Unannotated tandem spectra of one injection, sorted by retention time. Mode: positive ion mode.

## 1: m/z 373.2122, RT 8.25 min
strong (>30%): 355.1907 81.0703 135.0805 107.0854 95.0857 109.0651 157.1013 135.1168 85.0651 147.9107 215.1068

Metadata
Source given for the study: environmental samples
MS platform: Q Exactive
Material: reef water dissolved organic matter
Setting: coral reef
Data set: Moorea2021 Diel PearlJam Recharge
Tags: Coral reefs, DOM
